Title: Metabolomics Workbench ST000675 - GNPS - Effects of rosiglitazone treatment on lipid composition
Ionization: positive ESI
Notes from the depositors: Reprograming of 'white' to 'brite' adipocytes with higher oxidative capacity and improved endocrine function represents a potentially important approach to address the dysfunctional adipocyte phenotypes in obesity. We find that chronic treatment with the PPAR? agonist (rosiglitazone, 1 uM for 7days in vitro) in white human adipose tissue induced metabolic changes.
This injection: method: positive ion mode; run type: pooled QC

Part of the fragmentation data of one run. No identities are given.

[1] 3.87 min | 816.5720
{"mz": [59.063,184.074,185.075,657.518,676.458,716.474,798.561,816.572], "relInt": [5,102,7,5,14,9,93,1000]}

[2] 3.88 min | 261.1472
{"mz": [98.978,99.976,139.003,140.011,141.012,159.014,159.997,200.059,219.027], "relInt": [1000,259,306,614,77,164,656,184,384]}

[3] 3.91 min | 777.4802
{"mz": [179.108,185.081,219.175,413.270,524.276,524.286,648.295,648.317,648.350,648.362,684.322,704.397,717.361,742.410,759.538,759.562,777.477], "relInt": [447,121,1000,45,272,85,170,57,482,113,233,295,775,182,245,307,807]}

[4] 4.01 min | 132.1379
{"mz": [58.069,62.931,72.088,73.040,73.064,86.099,90.098,100.113,114.126,115.087,115.140,132.138], "relInt": [180,24,26,36,32,792,43,25,53,94,48,1000]}

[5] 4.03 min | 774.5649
{"mz": [184.073,715.478,756.558,774.558], "relInt": [313,32,1000,829]}

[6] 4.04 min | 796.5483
{"mz": [184.072,778.535,796.543], "relInt": [253,741,1000]}

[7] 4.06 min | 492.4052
{"mz": [60.081,100.112,101.111,102.129,149.022,251.051,307.102,307.113,363.174,369.014,391.283,411.102,419.221,419.241,457.181,457.339,475.300,492.400], "relInt": [35,39,40,1000,77,111,62,121,577,64,117,48,44,191,38,25,309,574]}

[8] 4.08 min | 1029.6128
{"mz": [163.113,219.164,447.233,520.189,576.241,682.291,738.349,788.333,844.351,844.392,900.446,900.491,909.405,956.512,969.353,969.489,1029.611], "relInt": [8,15,27,10,32,205,35,330,9,357,181,9,9,46,9,23,1000]}

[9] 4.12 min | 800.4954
{"mz": [59.065,184.074,185.075,391.285,392.283,727.328,738.429,740.329,740.371,740.421,756.371,764.545,782.426,782.570,800.495], "relInt": [38,119,11,18,29,11,11,9,9,9,9,17,12,419,1000]}

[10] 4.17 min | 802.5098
{"mz": [59.065,184.060,184.074,327.188,412.416,739.325,742.277,784.554,785.505,802.513], "relInt": [33,13,41,11,6,9,13,35,9,1000]}

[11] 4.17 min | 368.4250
{"mz": [368.234,368.258,368.288,368.424], "relInt": [579,507,48,1000]}

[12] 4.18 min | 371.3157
{"mz": [59.063,71.087,101.058,129.053,147.063,241.176,241.194,259.193,371.311], "relInt": [944,162,258,1000,467,598,199,310,910]}
